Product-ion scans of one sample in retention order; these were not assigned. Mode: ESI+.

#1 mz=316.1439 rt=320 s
strong (>30%): 269.0996
medium (5-30%): 268.0963 270.1021 287.1099 288.1125
weak (<5%): 286.1065

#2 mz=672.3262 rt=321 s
strong (>30%): 268.0964 286.1068 314.1378
medium (5-30%): 269.0998
weak (<5%): 287.1098 315.1413

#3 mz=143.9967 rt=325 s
strong (>30%): 79.0180 84.9597 88.0232 121.9661
medium (5-30%): 56.9652 62.9294 70.0128 102.9702 120.9808 122.0192
weak (<5%): 81.0146 97.0284 103.9554

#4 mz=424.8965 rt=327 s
strong (>30%): 90.9766 220.9347 288.9210
weak (<5%): 340.6913

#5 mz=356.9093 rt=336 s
strong (>30%): 90.9766 220.9347 288.9208
weak (<5%): 262.1759

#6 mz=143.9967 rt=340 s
strong (>30%): 79.0180 84.9598 88.0232 121.9661
medium (5-30%): 56.9652 70.0128 102.9702 120.9807 122.0192
weak (<5%): 62.9295 81.0144 97.0285 103.9555

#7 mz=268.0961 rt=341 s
strong (>30%): 90.9767 268.0964
medium (5-30%): 158.9639 172.9774 212.1070
weak (<5%): 69.8798 81.0142 132.9871

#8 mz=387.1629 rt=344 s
strong (>30%): 172.9428 190.9539 341.1309
medium (5-30%): 56.9655 71.9839 117.8626 136.9223 154.9324 191.2284 243.0578 297.3501 303.9539 323.1195

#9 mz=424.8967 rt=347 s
strong (>30%): 90.9767 220.9344 288.9216
weak (<5%): 208.9882 341.3925 382.9825

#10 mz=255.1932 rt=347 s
strong (>30%): 255.1931
medium (5-30%): 57.0705 83.0856 84.9599 89.0601 107.0854 109.1015 128.0285 141.0419 155.8371 168.8019 176.9380 195.1387 196.9640 222.9430 232.9303 250.9384

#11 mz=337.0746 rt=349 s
strong (>30%): 337.0739
weak (<5%): 61.9829 80.9479 101.1016 262.7467

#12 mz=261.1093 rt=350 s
strong (>30%): 90.9767 149.0234 261.1092
medium (5-30%): 71.0858
weak (<5%): 54.8966 57.0703 88.8785 109.0181

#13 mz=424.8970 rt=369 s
strong (>30%): 90.9767 220.9346 288.9215
medium (5-30%): 357.1478
weak (<5%): 135.8898 200.2510 391.4576

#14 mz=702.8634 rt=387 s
strong (>30%): 90.9767 158.9640 226.9518
medium (5-30%): 362.9260
weak (<5%): 110.8575 228.2272 232.1745 336.9325 433.0252

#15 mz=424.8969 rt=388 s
strong (>30%): 90.9767 220.9348 288.9215
weak (<5%): 175.1703 191.9059 364.2128

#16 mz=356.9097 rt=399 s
strong (>30%): 90.9766 220.9347
medium (5-30%): 288.9231
weak (<5%): 182.1268 299.2886

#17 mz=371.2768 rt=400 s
strong (>30%): 91.0574 285.0096 371.2771
medium (5-30%): 73.0471 147.0653 268.9778 286.0094 355.0717 356.0707
weak (<5%): 90.9766 101.0598 111.0438 129.0547 299.0612 303.0197

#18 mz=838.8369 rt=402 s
strong (>30%): 90.9766 158.9644 226.9519 362.9265
medium (5-30%): 430.9131 631.2787
weak (<5%): 52.0459 62.9310 64.9779 101.0998 138.0805 294.9367

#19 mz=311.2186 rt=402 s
strong (>30%): 90.9766 107.9667 311.2191
medium (5-30%): 99.8927 113.0317 158.9647 284.0902

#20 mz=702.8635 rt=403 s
strong (>30%): 90.9766 158.9642 226.9517
medium (5-30%): 362.9269
weak (<5%): 430.9128

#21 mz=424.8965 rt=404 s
strong (>30%): 90.9767 220.9348 288.9217
weak (<5%): 112.0832 116.0687 161.0004 168.0068 300.7621 307.2152 319.2905 326.3535 367.1936

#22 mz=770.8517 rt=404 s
strong (>30%): 90.9766 158.9641 226.9516
medium (5-30%): 362.9260
weak (<5%): 430.9109 455.3488 617.6064 629.7234 632.5504

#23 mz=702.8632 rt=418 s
strong (>30%): 90.9767 158.9640 226.9515
medium (5-30%): 362.9276

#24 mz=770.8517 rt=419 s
strong (>30%): 90.9765 158.9642 226.9517
medium (5-30%): 362.9265
weak (<5%): 430.9128

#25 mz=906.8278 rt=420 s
strong (>30%): 90.9766 158.9643 226.9513
medium (5-30%): 149.0726 362.9284 769.0995
weak (<5%): 65.9206 280.1970

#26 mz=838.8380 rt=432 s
strong (>30%): 90.9766 158.9643 226.9519
medium (5-30%): 362.9284
weak (<5%): 294.9359 430.9136

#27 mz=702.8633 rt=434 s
strong (>30%): 90.9767 158.9642 226.9517
medium (5-30%): 362.9271
weak (<5%): 294.9388

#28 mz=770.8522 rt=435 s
strong (>30%): 90.9766 158.9642 226.9516
medium (5-30%): 362.9268
weak (<5%): 294.9380 430.9133

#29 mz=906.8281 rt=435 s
strong (>30%): 90.9766 158.9643 226.9516
medium (5-30%): 430.9149
weak (<5%): 370.7806 496.9919

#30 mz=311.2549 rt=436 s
strong (>30%): 311.2552
medium (5-30%): 90.9767 107.9668 158.9639
weak (<5%): 106.9505 135.9811 148.8152 194.8230 266.2842

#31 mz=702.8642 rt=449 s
strong (>30%): 90.9766 158.9642 226.9516
medium (5-30%): 362.9275

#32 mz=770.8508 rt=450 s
strong (>30%): 90.9766 158.9641 226.9516
medium (5-30%): 362.9258 430.9116

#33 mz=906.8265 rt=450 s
strong (>30%): 90.9766 158.9639 226.9516
medium (5-30%): 362.9263 430.9143
weak (<5%): 188.2228 261.8666 294.9356 534.4401 773.6266 820.9745 821.5345

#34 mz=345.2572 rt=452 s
strong (>30%): 57.0704 90.9768 156.1384
medium (5-30%): 100.0757 118.0053
weak (<5%): 89.0600 101.0594 146.8446 187.8797 227.8276

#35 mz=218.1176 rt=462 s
strong (>30%): 218.1179
medium (5-30%): 82.9450 90.9766 111.0442 155.0704 173.0819
weak (<5%): 99.0447 129.0549 156.0744 162.0923 174.0851 193.9236 210.8156 215.7563

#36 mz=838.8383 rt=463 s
strong (>30%): 90.9766 158.9641 226.9516
medium (5-30%): 362.9270 430.9142

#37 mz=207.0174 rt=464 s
strong (>30%): 84.9598 115.9640 143.9970 165.1135
medium (5-30%): 73.0651 83.0607 102.9703 120.9810 124.0870 125.9863 133.9748 147.0804 148.0872 149.0600 166.0979
weak (<5%): 80.9481 120.9003 162.0074 184.0017 190.0975

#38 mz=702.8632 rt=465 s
strong (>30%): 90.9766 158.9641 226.9516
medium (5-30%): 362.9267
weak (<5%): 294.9384 430.9117

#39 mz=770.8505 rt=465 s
strong (>30%): 90.9766 158.9641 226.9515
medium (5-30%): 362.9271 430.9153

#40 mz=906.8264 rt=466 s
strong (>30%): 90.9766 158.9641 226.9517
medium (5-30%): 362.9260 430.9152
weak (<5%): 294.9377

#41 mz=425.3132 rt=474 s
strong (>30%): 90.9766 425.3139
medium (5-30%): 220.9351 288.9206 332.0922
weak (<5%): 400.4858

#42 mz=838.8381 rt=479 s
strong (>30%): 90.9766 158.9641 226.9516
medium (5-30%): 294.9394 362.9261 430.9120

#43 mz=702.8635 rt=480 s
strong (>30%): 90.9766 158.9641 226.9516
medium (5-30%): 362.9269
weak (<5%): 294.9382

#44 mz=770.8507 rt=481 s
strong (>30%): 90.9766 158.9641 226.9516
medium (5-30%): 362.9266 430.9149
weak (<5%): 294.9386

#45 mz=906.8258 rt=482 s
strong (>30%): 90.9766 158.9641 226.9516
medium (5-30%): 362.9275 430.9139

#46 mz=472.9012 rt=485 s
strong (>30%): 64.9777 200.9523
medium (5-30%): 90.9768

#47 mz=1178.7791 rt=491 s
strong (>30%): 90.9766 158.9642 226.9518
medium (5-30%): 152.0951 238.2507 362.9261 792.1906
weak (<5%): 69.0685 72.0157 110.0758 111.9723

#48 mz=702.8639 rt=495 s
strong (>30%): 90.9767 158.9642 226.9517
medium (5-30%): 362.9267
weak (<5%): 294.9374 430.9125

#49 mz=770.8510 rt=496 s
strong (>30%): 90.9767 158.9642 226.9517
medium (5-30%): 362.9266 430.9155
weak (<5%): 294.9383

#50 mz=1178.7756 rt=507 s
strong (>30%): 90.9767 158.9643 226.9517
medium (5-30%): 362.9270 430.9147
weak (<5%): 84.1164 86.1010 96.8795 294.9340 605.8441 728.8297 1032.0607

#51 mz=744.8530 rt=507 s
strong (>30%): 64.9778 200.9522 336.9254
medium (5-30%): 90.9769 158.9642 190.2440 226.9511 529.8211 543.6774 577.9677 708.2878
weak (<5%): 75.0693 99.1188 309.3532 316.6807

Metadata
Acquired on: Q Exactive
Method: C18 RP UHPLC positive, Q Exactive
Material: standard mix
Run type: standard
Title: Neurogerm Core buffer-stored samples.
